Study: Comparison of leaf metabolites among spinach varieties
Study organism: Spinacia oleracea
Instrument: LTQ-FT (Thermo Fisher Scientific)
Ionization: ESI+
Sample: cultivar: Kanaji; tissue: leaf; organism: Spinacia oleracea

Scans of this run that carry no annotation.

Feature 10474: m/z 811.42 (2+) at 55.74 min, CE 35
666.40/26 680.34/65 722.75/16 723.51/7 728.04/7 736.73/100 737.51/40 788.54/27 793.28/8 794.03/8 1066.44/7 1164.40/7 1165.52/17 1221.59/7

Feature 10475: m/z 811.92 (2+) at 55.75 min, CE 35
666.07/6 666.89/11 680.21/24 680.93/48 723.26/18 736.80/56 737.52/100 788.92/30 793.78/6 794.55/9 1067.43/7 1165.48/12 1166.51/16 1223.61/9

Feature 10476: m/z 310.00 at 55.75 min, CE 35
175.11/4 177.11/5 180.14/3 202.01/10 204.04/18 208.14/6 209.11/5 210.26/3 240.00/3 244.04/27 246.00/60 247.15/8 267.98/53 281.99/100

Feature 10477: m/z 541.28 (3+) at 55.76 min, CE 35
453.88/1 456.27/1 491.42/14 497.96/5 509.73/6 524.55/2 525.66/4 582.59/1 626.36/2 680.10/6 727.97/1 736.50/100 737.38/5 1065.33/1

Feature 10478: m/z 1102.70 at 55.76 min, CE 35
485.33/16 486.28/18 607.38/7 608.36/7 647.21/17 648.35/35 665.26/69 666.35/100 892.34/7 893.36/7 971.35/7 989.29/9 1044.41/28 1084.55/53

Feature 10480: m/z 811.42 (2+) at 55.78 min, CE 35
665.72/5 666.45/17 679.79/13 680.45/53 723.01/15 736.71/100 737.44/28 788.49/18 793.97/8 1066.44/8 1164.66/13 1165.49/15 1166.54/6 1222.52/7

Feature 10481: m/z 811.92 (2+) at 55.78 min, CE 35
666.21/6 666.94/10 680.15/17 680.83/35 681.52/6 722.85/7 723.63/9 736.60/26 737.40/100 788.97/17 794.13/11 1165.50/10 1166.51/13 1223.61/6

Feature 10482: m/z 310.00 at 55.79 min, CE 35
177.02/6 202.05/10 204.11/21 208.11/5 209.11/5 211.20/2 225.01/2 239.96/3 244.15/29 245.22/5 246.08/62 247.13/8 268.03/50 281.99/100

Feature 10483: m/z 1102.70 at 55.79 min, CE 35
485.42/14 486.36/16 607.17/11 608.29/12 647.31/19 648.24/34 665.30/86 666.24/100 746.03/7 892.29/15 893.38/10 971.44/9 1044.32/30 1084.63/45

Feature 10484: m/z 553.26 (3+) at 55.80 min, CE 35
425.80/18 451.50/14 456.83/16 481.13/17 527.64/19 533.78/24 541.89/34 575.50/50 632.07/48 676.35/25 676.95/14 690.45/100 701.38/23 733.09/29

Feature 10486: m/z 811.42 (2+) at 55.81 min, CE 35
666.26/13 680.23/51 680.97/15 722.79/13 736.73/100 737.43/24 788.52/22 794.04/6 1066.53/8 1164.59/11 1165.56/13 1166.49/6 1221.68/5 1222.54/9

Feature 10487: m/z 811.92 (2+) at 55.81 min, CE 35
666.09/7 666.95/12 680.57/55 681.43/11 723.44/12 736.63/33 737.34/100 738.05/30 788.93/24 793.78/7 794.39/8 1066.37/9 1165.51/12 1166.49/12

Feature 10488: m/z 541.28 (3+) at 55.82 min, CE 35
453.71/1 456.23/1 482.16/2 491.33/12 497.83/4 509.60/8 525.53/5 582.60/1 626.24/2 679.80/5 680.44/2 727.98/1 736.53/100

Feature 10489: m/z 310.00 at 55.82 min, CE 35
175.14/3 177.13/6 202.09/9 204.03/18 208.13/5 209.14/6 211.22/3 240.00/3 244.08/25 245.05/7 246.06/57 247.07/8 267.96/50 282.02/100

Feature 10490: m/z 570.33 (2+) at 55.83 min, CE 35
408.47/3 440.46/2 448.98/2 483.06/7 491.77/5 492.42/1 506.03/7 514.93/1 527.40/2 539.57/8 541.49/100 548.38/2 561.32/7 561.93/5

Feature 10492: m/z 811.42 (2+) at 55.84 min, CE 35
666.17/13 667.02/9 680.43/64 722.95/28 736.71/100 737.36/34 788.33/19 793.61/14 1065.53/9 1066.49/8 1164.63/9 1165.50/17 1166.51/8 1222.46/8

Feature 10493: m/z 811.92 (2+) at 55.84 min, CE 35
666.08/8 667.00/12 680.16/22 680.95/44 723.19/15 728.09/6 736.65/37 737.43/100 788.84/20 789.52/5 794.07/12 1165.50/13 1166.51/16 1223.54/9

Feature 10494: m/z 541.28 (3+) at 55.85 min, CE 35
404.84/1 482.07/1 491.35/14 497.88/6 509.62/9 519.69/2 525.10/2 525.73/5 626.18/2 679.99/5 728.28/1 736.51/100 737.40/9 1065.20/1

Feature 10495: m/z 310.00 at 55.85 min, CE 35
177.08/4 202.01/9 204.08/17 208.18/6 209.21/5 210.30/4 211.13/4 225.11/3 244.10/27 245.22/8 246.07/53 247.09/8 267.97/54 281.96/100

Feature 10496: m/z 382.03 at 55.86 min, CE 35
312.01/2 313.87/100

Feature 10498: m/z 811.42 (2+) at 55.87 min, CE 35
666.20/13 679.85/11 680.49/51 722.94/17 736.77/100 737.46/29 788.49/20 794.06/10 1065.38/6 1066.48/8 1164.57/8 1165.48/19 1166.47/5 1222.57/9

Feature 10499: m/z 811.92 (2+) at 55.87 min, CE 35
666.22/7 666.98/12 679.76/7 680.62/58 681.43/8 723.44/13 736.64/34 737.41/100 788.98/24 794.43/9 1164.55/6 1165.50/12 1166.51/15 1223.58/7

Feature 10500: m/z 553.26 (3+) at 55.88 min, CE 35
451.53/31 489.28/30 538.25/45 539.19/37 541.65/31 542.38/36 575.60/44 621.91/49 632.02/81 676.50/58 690.16/100 691.01/84 733.04/31 747.06/45

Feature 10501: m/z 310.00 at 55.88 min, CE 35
175.08/4 177.03/6 180.09/2 201.99/8 203.97/20 208.12/4 209.07/6 239.93/3 244.09/28 245.38/9 246.09/55 247.07/10 268.05/45 282.05/100

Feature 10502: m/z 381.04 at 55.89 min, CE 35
312.05/39 312.96/100

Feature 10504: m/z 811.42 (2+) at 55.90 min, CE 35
666.11/16 679.74/24 680.49/40 722.30/6 722.99/11 736.62/100 737.42/18 787.80/8 788.51/12 794.02/6 1065.42/6 1164.45/14 1165.51/13 1221.56/6

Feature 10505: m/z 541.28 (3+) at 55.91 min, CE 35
453.47/1 456.16/1 491.45/11 497.72/3 498.45/2 509.65/10 524.69/2 525.74/6 529.22/2 626.30/2 680.06/7 736.54/100 737.38/4 808.45/1

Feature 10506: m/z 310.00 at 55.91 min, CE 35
177.11/6 202.13/10 204.12/18 208.07/5 209.13/6 210.19/4 211.21/4 240.05/3 244.09/28 245.17/7 246.06/54 247.12/9 267.93/50 282.09/100

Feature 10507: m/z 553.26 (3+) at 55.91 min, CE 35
425.78/18 457.05/19 481.31/23 529.46/21 533.53/23 541.78/49 575.39/40 631.75/44 632.52/36 676.51/37 681.70/18 690.54/100 701.44/32 733.04/23

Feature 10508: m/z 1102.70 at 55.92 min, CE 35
485.32/12 486.19/13 505.36/8 607.25/12 633.19/9 647.27/22 648.33/29 665.22/67 666.29/100 892.41/16 893.45/11 971.36/10 1044.41/27 1084.59/57

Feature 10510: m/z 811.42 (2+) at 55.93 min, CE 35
666.44/14 680.16/48 680.92/15 722.81/13 736.33/19 736.96/100 788.22/15 788.96/7 793.63/9 1066.47/7 1164.47/6 1165.43/17 1166.52/7 1222.51/7

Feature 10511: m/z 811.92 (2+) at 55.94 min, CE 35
666.16/7 666.96/9 680.17/23 680.93/40 723.24/14 737.12/100 737.92/15 788.80/16 794.08/11 1066.46/6 1165.47/12 1166.55/14 1222.54/5 1223.56/6

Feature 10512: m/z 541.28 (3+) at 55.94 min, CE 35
453.71/1 456.19/1 474.75/1 482.01/2 491.39/11 497.90/4 509.71/8 524.91/2 525.63/3 582.83/3 626.33/2 680.01/6 736.51/100 737.37/4

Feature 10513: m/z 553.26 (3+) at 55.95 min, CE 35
425.85/24 456.98/27 533.81/24 538.43/25 541.84/56 575.44/51 621.92/36 632.01/73 676.47/50 681.66/22 690.35/100 691.08/51 701.28/24 733.03/35

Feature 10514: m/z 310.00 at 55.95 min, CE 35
177.08/4 202.05/11 203.99/19 208.10/7 209.06/5 210.18/3 211.20/3 240.04/3 244.08/31 245.07/6 246.07/61 247.14/8 267.92/54 281.97/100

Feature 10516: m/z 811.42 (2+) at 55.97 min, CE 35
666.06/14 679.78/27 680.49/40 722.69/15 736.62/100 737.39/15 787.75/7 788.50/15 793.24/8 1065.44/7 1164.51/14 1165.48/14 1221.55/6 1222.59/6

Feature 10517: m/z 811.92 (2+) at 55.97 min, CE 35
666.24/9 666.97/11 680.27/32 680.96/38 722.69/6 723.58/14 736.67/30 737.43/100 788.99/24 794.52/9 1066.49/6 1165.64/11 1166.55/12 1223.55/8

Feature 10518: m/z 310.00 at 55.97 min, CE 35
177.01/6 202.05/11 204.06/18 208.06/5 209.16/5 210.20/3 211.15/4 224.96/3 244.07/25 245.09/7 246.05/55 247.06/9 268.00/47 282.09/100

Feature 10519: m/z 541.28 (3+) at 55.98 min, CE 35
453.53/1 456.35/2 474.82/4 491.46/14 495.06/3 498.43/5 504.24/3 509.33/9 525.56/7 582.69/1 626.30/3 680.13/8 736.39/100 737.03/72

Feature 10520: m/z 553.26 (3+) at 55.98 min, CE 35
451.32/32 528.48/16 533.27/15 539.30/16 541.86/27 575.46/47 622.11/26 622.95/14 631.64/26 632.53/22 676.53/21 677.50/19 682.14/26 690.56/100

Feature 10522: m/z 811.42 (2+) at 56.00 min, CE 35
666.33/21 679.92/18 680.53/54 722.98/16 736.76/100 737.46/28 788.33/16 789.09/8 793.60/9 1066.43/7 1164.51/10 1165.48/17 1166.52/6 1222.58/7

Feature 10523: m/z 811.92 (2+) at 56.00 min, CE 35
666.17/10 666.97/10 680.20/24 680.92/45 722.72/8 723.49/12 736.62/34 737.43/100 788.96/23 794.13/10 1067.51/7 1165.60/12 1166.61/15 1223.61/8

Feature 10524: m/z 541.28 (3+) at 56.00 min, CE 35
453.82/1 456.18/2 481.96/1 483.86/1 491.32/11 497.81/7 509.59/10 525.61/7 582.78/3 626.27/2 680.01/6 736.49/100 737.40/2 808.46/1

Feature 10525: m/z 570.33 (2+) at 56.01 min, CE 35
408.45/3 440.51/1 449.09/2 482.98/7 491.71/3 492.34/2 505.94/7 539.61/7 541.51/100 548.51/2 561.53/14 872.39/1

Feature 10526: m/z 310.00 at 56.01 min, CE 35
177.04/5 202.03/9 204.12/17 208.07/6 209.09/6 210.08/3 211.08/3 239.99/3 244.08/28 245.22/8 246.07/58 247.09/7 267.91/42 282.04/100

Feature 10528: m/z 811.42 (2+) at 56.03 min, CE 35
666.19/14 680.38/73 723.05/16 736.76/100 737.39/28 738.07/6 788.52/22 794.10/7 1065.52/6 1066.45/9 1164.66/11 1165.56/15 1166.54/6 1222.54/10

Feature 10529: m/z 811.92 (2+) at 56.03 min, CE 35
666.45/16 680.15/20 680.91/53 723.18/16 728.46/7 736.68/32 737.45/100 788.95/23 793.97/10 1067.48/8 1164.46/7 1165.51/9 1166.62/17 1223.58/6

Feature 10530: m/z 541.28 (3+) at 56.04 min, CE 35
453.63/2 456.32/2 482.28/3 486.36/2 491.21/7 491.89/2 498.04/7 509.78/11 525.49/4 582.59/2 626.22/2 680.23/9 736.49/100 737.37/16

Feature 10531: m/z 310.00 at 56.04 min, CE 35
175.02/4 177.10/6 202.02/9 204.11/18 208.17/5 209.18/7 211.21/4 240.06/4 244.06/32 245.24/6 246.07/60 247.12/7 267.92/49 282.00/100

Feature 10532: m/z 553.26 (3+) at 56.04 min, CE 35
451.31/22 529.50/15 533.80/15 538.40/21 541.68/35 575.51/33 621.88/26 631.97/49 632.94/14 676.47/27 682.10/25 690.47/100 701.51/22 733.02/19

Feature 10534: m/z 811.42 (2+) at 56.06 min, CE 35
538.29/7 666.11/11 680.37/72 722.98/18 728.14/8 736.89/100 737.85/6 788.54/26 793.62/10 1066.38/7 1164.55/9 1165.46/18 1166.54/6 1222.55/11

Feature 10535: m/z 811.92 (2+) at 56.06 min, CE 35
666.12/11 666.93/12 680.14/26 680.88/59 723.50/16 736.69/41 737.30/100 737.96/26 788.84/28 794.51/11 1067.48/8 1165.54/14 1166.58/18 1223.49/10

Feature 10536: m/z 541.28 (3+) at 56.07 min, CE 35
491.37/10 497.73/3 509.39/5 510.02/2 524.57/1 525.61/5 582.86/3 626.38/2 680.11/4 727.89/2 735.97/2 736.58/100 738.53/1 808.49/2

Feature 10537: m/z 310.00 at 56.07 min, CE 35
177.07/4 202.06/12 204.05/20 208.14/5 209.25/6 210.23/3 211.07/3 244.02/30 245.20/8 246.10/55 247.20/7 267.43/4 268.05/48 282.01/100

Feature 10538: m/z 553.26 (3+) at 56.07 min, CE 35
425.95/16 451.42/15 481.49/13 533.54/18 538.27/15 541.83/40 575.48/29 621.89/18 631.81/34 632.43/29 676.24/18 690.51/100 701.30/18 733.60/14

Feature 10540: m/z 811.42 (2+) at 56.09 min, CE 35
666.37/17 680.23/50 680.98/15 722.91/14 728.05/8 736.40/27 737.01/100 738.01/6 788.50/21 793.59/8 1164.56/11 1165.51/14 1221.77/6 1222.61/7

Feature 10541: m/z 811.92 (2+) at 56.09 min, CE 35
666.67/12 680.09/27 680.98/52 722.86/9 723.62/14 736.65/39 737.33/100 738.01/17 788.92/32 793.94/12 1066.59/8 1165.58/15 1166.50/20 1223.56/6

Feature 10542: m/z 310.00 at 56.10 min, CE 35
177.02/8 202.15/9 204.01/19 208.17/6 209.11/6 210.34/2 211.23/4 240.06/3 244.06/31 245.06/5 246.03/56 247.07/8 267.96/54 282.02/100

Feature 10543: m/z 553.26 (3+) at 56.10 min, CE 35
425.69/21 457.04/32 538.34/23 541.47/24 542.15/45 575.43/58 621.86/33 632.01/73 676.53/58 681.92/28 690.21/100 690.98/96 701.98/26 733.09/36

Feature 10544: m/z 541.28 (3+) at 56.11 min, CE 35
404.68/2 453.71/2 491.29/11 497.70/3 509.68/11 525.22/2 525.98/2 582.67/1 583.67/1 626.36/2 679.75/2 728.07/2 736.55/100 737.41/8

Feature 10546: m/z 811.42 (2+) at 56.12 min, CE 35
666.28/23 680.17/59 681.01/16 722.76/14 736.72/100 737.53/45 788.49/26 793.53/11 1065.59/8 1066.51/8 1164.65/11 1165.63/18 1166.55/9 1222.52/10

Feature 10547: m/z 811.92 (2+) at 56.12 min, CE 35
666.06/6 666.84/11 680.17/23 680.93/43 723.33/10 728.52/6 736.59/30 737.45/100 788.77/16 794.03/10 1066.50/6 1067.42/6 1165.55/11 1166.51/13

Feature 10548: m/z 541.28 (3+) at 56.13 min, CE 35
453.68/2 456.14/2 483.63/2 491.28/19 497.95/7 509.71/19 519.83/2 525.48/7 582.63/4 626.25/2 680.02/8 736.28/100 736.99/74 1221.65/2

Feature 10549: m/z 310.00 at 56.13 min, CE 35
177.03/6 202.12/11 204.09/19 208.08/4 209.13/6 210.11/3 211.10/3 239.99/3 244.06/30 245.10/6 246.05/55 247.13/9 267.98/49 281.99/100

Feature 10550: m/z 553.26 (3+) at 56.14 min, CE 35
425.95/22 457.09/22 533.39/21 538.40/24 541.75/40 575.45/41 621.88/31 631.95/50 676.52/47 690.33/100 691.03/51 701.27/20 702.03/19 733.08/33

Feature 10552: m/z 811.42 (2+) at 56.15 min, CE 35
666.08/12 679.77/26 680.54/28 722.64/13 727.68/5 736.70/100 788.09/16 793.15/7 793.98/5 1065.42/6 1164.50/14 1165.52/10 1221.53/5 1222.52/5

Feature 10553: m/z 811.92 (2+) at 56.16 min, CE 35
666.70/16 680.33/37 681.04/38 723.22/14 737.20/100 737.94/24 788.92/24 794.12/11 1066.49/5 1067.54/5 1164.43/5 1165.48/9 1166.53/14 1223.48/6

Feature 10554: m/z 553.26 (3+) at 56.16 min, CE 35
473.86/25 504.58/25 533.45/33 541.77/58 575.35/24 631.94/78 677.10/27 681.88/26 688.97/24 689.96/29 690.57/100 691.44/30 701.39/28 733.10/59

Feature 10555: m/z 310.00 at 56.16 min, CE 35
177.03/5 202.08/9 203.98/18 208.11/5 209.23/6 211.25/3 225.01/2 239.92/3 244.07/30 245.24/7 246.03/58 247.10/8 267.91/51 282.01/100

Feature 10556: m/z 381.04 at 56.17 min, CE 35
311.98/33 312.97/100

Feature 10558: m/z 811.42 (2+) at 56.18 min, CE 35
666.18/13 680.34/64 722.74/11 728.12/6 736.34/11 736.97/100 788.39/20 793.99/8 1065.37/4 1066.46/8 1164.49/8 1165.48/18 1166.49/5 1222.59/6

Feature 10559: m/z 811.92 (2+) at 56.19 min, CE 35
666.26/13 667.07/13 680.25/34 680.93/46 722.87/8 723.53/11 736.60/35 737.27/100 737.93/28 788.96/26 794.36/12 1067.46/9 1165.56/11 1166.51/18

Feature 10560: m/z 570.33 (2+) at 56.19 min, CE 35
408.46/4 440.26/1 449.06/2 483.02/4 491.96/7 505.95/7 506.93/2 539.56/7 540.74/2 541.53/100 542.35/10 548.71/2 561.73/12

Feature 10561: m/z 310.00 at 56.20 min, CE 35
177.08/5 202.01/8 204.11/21 208.12/5 209.17/5 210.15/4 211.23/3 240.08/3 244.10/28 245.37/8 246.09/55 247.12/8 267.91/48 282.01/100

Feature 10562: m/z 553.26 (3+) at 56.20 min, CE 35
425.81/31 456.92/39 529.42/43 532.48/29 536.32/31 542.09/34 575.64/68 631.81/57 676.34/32 676.94/31 690.53/100 691.24/29 701.44/40 746.81/44

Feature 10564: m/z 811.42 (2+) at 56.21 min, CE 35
666.36/16 680.19/39 680.90/17 722.66/8 736.89/100 788.34/11 788.99/6 793.18/4 794.02/6 1066.47/6 1164.50/7 1165.52/15 1166.47/5 1222.60/6

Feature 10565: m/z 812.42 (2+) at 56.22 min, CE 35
666.54/11 667.39/11 680.46/33 681.42/40 723.09/8 723.97/11 736.81/28 737.71/100 738.49/13 789.61/29 794.44/11 1165.57/10 1166.56/11 1167.56/12

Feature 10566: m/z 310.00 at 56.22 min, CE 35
177.08/6 180.14/2 201.99/8 204.06/19 208.12/4 209.12/4 210.10/2 211.09/4 244.06/27 245.32/8 246.08/53 247.16/8 267.98/47 282.08/100

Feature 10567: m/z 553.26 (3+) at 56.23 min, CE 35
481.07/14 489.64/16 533.37/27 538.06/15 575.46/31 622.37/22 630.52/16 632.07/46 633.03/14 676.54/31 690.45/100 691.64/17 733.07/22 746.78/14

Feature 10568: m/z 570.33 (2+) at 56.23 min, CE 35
408.22/2 440.14/2 449.10/2 482.97/5 492.03/6 506.00/7 539.32/5 539.94/3 541.51/100 548.34/2 561.32/9 561.93/7 872.29/1 873.57/1

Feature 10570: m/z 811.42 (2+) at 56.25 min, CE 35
666.30/22 680.20/57 680.92/19 722.81/15 727.91/9 736.73/100 737.46/42 788.41/20 789.05/9 793.70/14 1164.47/8 1165.53/23 1166.46/10 1222.50/8

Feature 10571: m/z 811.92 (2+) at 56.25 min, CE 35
666.89/13 680.17/26 681.02/42 723.50/10 728.34/9 736.66/32 737.40/100 788.94/20 794.08/9 1067.45/8 1164.74/9 1165.69/11 1166.54/11 1223.57/9

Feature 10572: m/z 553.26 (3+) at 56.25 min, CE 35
425.87/21 457.10/20 460.53/15 529.41/16 532.18/15 538.40/18 542.20/23 575.52/32 621.72/17 631.98/58 676.58/35 690.50/100 701.54/31 733.06/20

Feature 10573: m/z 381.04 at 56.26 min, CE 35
311.91/31 312.95/100

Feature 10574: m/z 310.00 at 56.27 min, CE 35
175.02/4 177.11/6 202.03/8 204.09/17 208.24/6 209.17/6 211.06/4 225.06/3 244.15/29 245.33/8 246.09/59 247.11/8 267.95/48 282.02/100

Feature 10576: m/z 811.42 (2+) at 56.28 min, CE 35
666.20/16 680.21/52 680.99/13 722.77/11 723.44/5 736.82/100 737.55/23 788.48/20 793.49/10 1066.53/7 1164.52/9 1165.54/14 1166.50/5 1222.50/8

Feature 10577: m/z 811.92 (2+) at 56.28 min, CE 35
666.73/18 680.12/24 681.02/54 722.61/8 723.62/14 736.46/19 737.21/100 737.97/23 788.95/27 794.51/9 1067.36/8 1165.47/12 1166.48/19 1223.54/9

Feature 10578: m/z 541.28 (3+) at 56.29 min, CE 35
456.18/2 481.90/2 491.37/7 497.78/3 509.77/9 525.15/6 525.93/2 582.80/6 626.28/2 680.01/6 736.59/100 737.42/7

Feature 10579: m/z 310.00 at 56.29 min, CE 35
177.00/5 202.01/7 204.03/17 208.08/5 209.12/6 210.15/3 211.26/3 240.09/3 244.06/30 245.25/9 246.06/49 247.13/6 267.98/49 281.99/100

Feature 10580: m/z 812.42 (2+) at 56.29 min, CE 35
666.55/11 667.45/14 680.53/50 681.30/40 723.35/10 724.09/12 737.07/81 737.89/100 789.29/26 794.34/12 795.03/10 1165.48/14 1166.51/17 1167.53/14

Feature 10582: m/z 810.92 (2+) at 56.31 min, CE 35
665.81/7 666.45/6 680.05/51 681.01/3 722.64/16 727.70/6 736.58/100 788.06/17 793.52/7 994.38/3 1065.46/8 1164.54/16 1165.54/8 1221.56/7
